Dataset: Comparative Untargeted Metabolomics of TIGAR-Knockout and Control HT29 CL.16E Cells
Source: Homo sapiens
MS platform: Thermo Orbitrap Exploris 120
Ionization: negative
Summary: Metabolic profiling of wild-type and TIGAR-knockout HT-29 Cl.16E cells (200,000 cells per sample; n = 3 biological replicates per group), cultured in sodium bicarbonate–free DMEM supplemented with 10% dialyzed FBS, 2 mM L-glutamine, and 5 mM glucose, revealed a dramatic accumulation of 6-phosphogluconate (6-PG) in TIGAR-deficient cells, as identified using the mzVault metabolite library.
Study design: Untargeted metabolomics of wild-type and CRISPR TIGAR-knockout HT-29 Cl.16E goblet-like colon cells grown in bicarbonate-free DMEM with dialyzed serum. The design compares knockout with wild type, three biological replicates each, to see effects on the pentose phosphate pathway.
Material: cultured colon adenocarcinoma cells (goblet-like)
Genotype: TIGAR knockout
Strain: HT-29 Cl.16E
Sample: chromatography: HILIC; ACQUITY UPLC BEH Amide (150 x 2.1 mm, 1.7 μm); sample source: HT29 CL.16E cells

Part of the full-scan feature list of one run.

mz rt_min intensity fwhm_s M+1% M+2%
176.0563 3.66 9.5e5 2 - -
309.0593 3.66 5.8e5 3 - -
162.9579 3.67 4.9e6 2 4 -
112.0404 3.67 3.8e6 2 11 -
513.0868 3.67 6.5e5 2 - -
96.9774 3.67 5.0e5 4 - -
102.0197 3.68 9.8e5 2 - -
243.0810 3.68 2.6e6 2 - -
145.0255 3.68 1.5e6 2 - -
101.0357 3.68 8.5e5 3 - -
76.9700 3.68 4.8e6 5 - -
119.0170 3.68 4.4e6 5 - -
177.0404 3.68 3.3e6 1 - -
283.0686 3.68 6.6e5 2 - -
279.0623 3.68 6.2e5 3 - -
144.0667 3.68 5.6e5 3 - -
72.0091 3.69 3.2e6 1 - -
360.0850 3.69 2.4e6 3 16 28
258.1097 3.69 1.7e6 2 - -
88.0040 3.69 1.5e6 2 - -
314.1359 3.69 1.5e6 2 17 -
287.0861 3.69 9.3e5 3 - -
316.0959 3.69 5.9e5 2 - -
485.0919 3.69 4.8e5 3 - -
304.0247 3.69 8.9e5 3 - -
114.9363 3.69 6.1e5 5 - -
126.0197 3.70 2.1e6 3 - -
272.0349 3.70 1.9e6 3 - -
87.0452 3.70 1.8e6 2 - -
259.0131 3.70 1.2e6 2 - -
342.0244 3.70 9.6e5 2 - -
277.0962 3.70 8.9e5 4 - -
328.0455 3.70 7.9e5 2 - -
246.0621 3.70 7.8e5 3 - -
215.0563 3.70 7.7e5 2 - -
461.0804 3.70 7.3e5 2 - -
157.0255 3.70 6.0e6 1 10 -
276.0661 3.70 5.9e6 3 12 5
87.0088 3.70 5.7e6 3 - -
369.1776 3.70 4.3e6 2 17 -
213.0172 3.70 4.0e6 3 - -
261.0552 3.70 3.4e6 4 - -
134.0473 3.70 2.7e6 6 - -
187.0725 3.70 2.6e6 2 - -
238.0254 3.70 2.2e6 4 - -
135.9452 3.70 2.0e6 12 - -
226.0916 3.70 1.7e6 4 - -
257.9885 3.70 1.7e6 3 - -
291.0406 3.70 1.5e6 1 - -
132.8679 3.70 1.4e6 2 - -
463.0962 3.70 1.3e6 4 - -
274.0698 3.70 1.3e6 4 - -
345.0869 3.70 1.1e6 2 - -
313.1408 3.70 1.1e6 3 - -
387.0599 3.70 1.1e6 2 - -
283.2643 3.70 1.1e6 33 - -
129.0194 3.70 1.1e6 2 - -
259.0396 3.70 1.0e6 5 - -
137.9406 3.70 1.0e6 13 - -
191.0244 3.70 9.7e5 1 - -
123.9021 3.70 9.6e5 5 - -
191.9975 3.70 9.0e5 2 - -
257.0893 3.70 8.8e5 2 - -
212.0752 3.70 8.1e5 4 - -
659.0248 3.70 7.9e5 2 - -
169.0619 3.70 7.3e5 4 - -
125.9003 3.70 6.4e5 3 - -
311.1689 3.70 6.4e5 5 - -
405.1545 3.70 6.3e5 2 - -
270.0541 3.70 6.0e5 3 - -
439.2197 3.70 5.8e5 3 - -
272.0712 3.70 5.6e5 2 - -
194.0571 3.70 5.4e5 4 - -
130.0875 3.70 5.2e5 3 - -
295.0857 3.70 4.9e5 5 - -
118.0663 3.71 4.0e6 3 - -
464.0803 3.71 3.0e6 2 22 -
185.0221 3.71 2.8e6 2 - -
326.9038 3.71 2.2e6 2 - -
98.0248 3.71 2.1e6 3 - -
200.0235 3.71 1.9e6 2 - -
328.9009 3.71 1.8e6 2 - -
268.9601 3.71 1.6e6 1 - -
492.9621 3.71 1.2e6 2 - -
270.0733 3.71 1.2e6 3 - -
309.0432 3.71 1.2e6 3 - -
202.0339 3.71 1.1e6 5 - -
242.0784 3.71 1.1e6 5 - -
195.0511 3.71 1.1e6 3 - -
252.0628 3.71 1.0e6 3 - -
288.0727 3.71 1.0e6 2 - -
209.0569 3.71 9.1e5 3 - -
134.8649 3.71 8.8e5 3 - -
495.9983 3.71 7.9e5 4 51 82
283.0509 3.71 7.5e5 4 - -
358.1089 3.71 7.5e5 3 - -
488.0916 3.71 7.4e5 3 - -
506.1023 3.71 7.3e5 3 - -
423.0485 3.71 7.2e5 2 - -
347.0550 3.71 7.2e5 4 - -
327.0674 3.71 7.2e5 5 - -
473.9979 3.71 7.1e5 2 - -
278.0454 3.71 7.0e5 3 - -
196.9944 3.71 6.9e5 3 - -
131.0351 3.71 6.8e5 3 - -
253.9526 3.71 6.7e5 2 - -
456.9851 3.71 6.4e5 4 - -
160.0075 3.71 5.9e5 3 - -
329.0563 3.71 5.4e5 2 - -
473.1808 3.71 5.3e5 4 - -
155.0463 3.71 5.0e5 5 - -
442.1416 3.71 5.0e5 4 - -
171.0412 3.71 4.8e5 3 - -
178.8428 3.71 4.8e5 2 - -
654.0292 3.71 5.9e6 2 33 56
419.0545 3.71 5.8e6 3 29 78
137.0164 3.71 4.8e6 4 14 30
652.0326 3.71 3.8e6 2 59 -
255.2330 3.71 3.7e6 49 - -
125.0164 3.71 3.1e6 4 - -
72.9931 3.71 3.1e6 5 - -
116.0506 3.71 2.7e6 4 - -
454.9888 3.71 2.3e6 3 - -
104.0354 3.71 2.1e6 2 - -
376.0801 3.71 2.1e6 3 28 37
203.0866 3.71 2.1e6 2 - -
452.9923 3.71 1.9e6 3 - -
182.0321 3.71 1.9e6 2 - -
435.0285 3.71 1.8e6 3 - -
127.0135 3.71 1.2e6 4 - -
322.1146 3.71 1.2e6 2 - -
100.9337 3.71 1.1e6 2 - -
266.0341 3.71 1.1e6 2 - -
491.9643 3.71 1.0e6 3 - -
309.1013 3.71 1.0e6 4 - -
399.0695 3.71 9.9e5 2 - -
78.9590 3.71 9.2e5 2 - -
432.0232 3.71 9.0e5 2 - -
226.0277 3.71 8.2e5 4 - -
358.0695 3.71 6.9e5 3 - -
298.0495 3.71 5.4e5 3 - -
141.0194 3.71 5.1e5 4 - -
113.0357 3.72 5.8e6 2 - -
199.0302 3.72 3.4e6 4 - -
212.0298 3.72 2.5e6 3 - -
339.1994 3.72 1.8e6 4 - -
215.0143 3.72 1.7e6 2 - -
99.0088 3.72 1.5e6 4 - -
84.0455 3.72 1.4e6 2 - -
159.0299 3.72 1.3e6 2 - -
437.0255 3.72 1.1e6 3 - -
234.0096 3.72 1.1e6 2 - -
658.0230 3.72 9.6e5 2 - -
325.1845 3.72 8.9e5 5 - -
232.9248 3.72 8.9e5 4 - -
397.0724 3.72 8.7e5 3 - -
163.0249 3.72 7.7e5 4 - -
455.0798 3.72 7.7e5 3 - -
82.0298 3.72 7.6e5 6 - -
344.0746 3.72 6.7e5 4 - -
550.0918 3.72 6.7e5 2 - -
299.0266 3.72 6.1e5 5 - -
303.0675 3.72 5.5e5 3 - -
155.0116 3.72 4.9e5 2 - -
240.0281 3.72 4.8e5 5 - -
162.9580 3.72 4.3e6 2 - -
258.0555 3.72 4.1e6 5 15 -
134.8947 3.72 3.3e6 7 - -
152.9959 3.72 3.0e6 4 - -
255.9915 3.72 2.6e6 3 - -
286.0505 3.72 2.5e6 4 - -
200.0241 3.72 1.8e6 4 - -
490.9655 3.72 1.8e6 2 - -
488.9691 3.72 1.4e6 3 - -
201.0271 3.72 1.3e6 3 - -
300.0679 3.72 1.1e6 3 - -
100.0040 3.72 1.1e6 9 - -
92.9280 3.72 1.0e6 2 - -
167.0463 3.72 1.0e6 2 - -
472.0008 3.72 8.0e5 3 - -
489.9669 3.72 7.9e5 2 - -
335.0807 3.72 7.1e5 2 - -
307.9744 3.72 6.2e5 5 - -
431.1491 3.72 6.1e5 4 - -
304.1072 3.72 5.9e5 3 - -
355.0019 3.72 5.9e5 2 - -
288.0298 3.72 5.6e5 4 - -
334.0174 3.72 5.5e5 4 - -
268.1304 3.72 5.5e5 5 - -
240.0434 3.72 5.2e5 3 - -
215.0675 3.72 1.9e6 2 - -
305.0563 3.72 1.8e6 3 - -
377.0655 3.72 1.8e6 2 - -
105.0194 3.72 1.6e6 2 - -
348.1327 3.72 1.2e6 5 - -
274.0505 3.72 1.2e6 5 - -
208.9347 3.72 1.1e6 4 - -
263.0457 3.72 9.7e5 2 - -
236.0066 3.72 9.6e5 3 - -
240.0627 3.72 8.5e5 5 - -
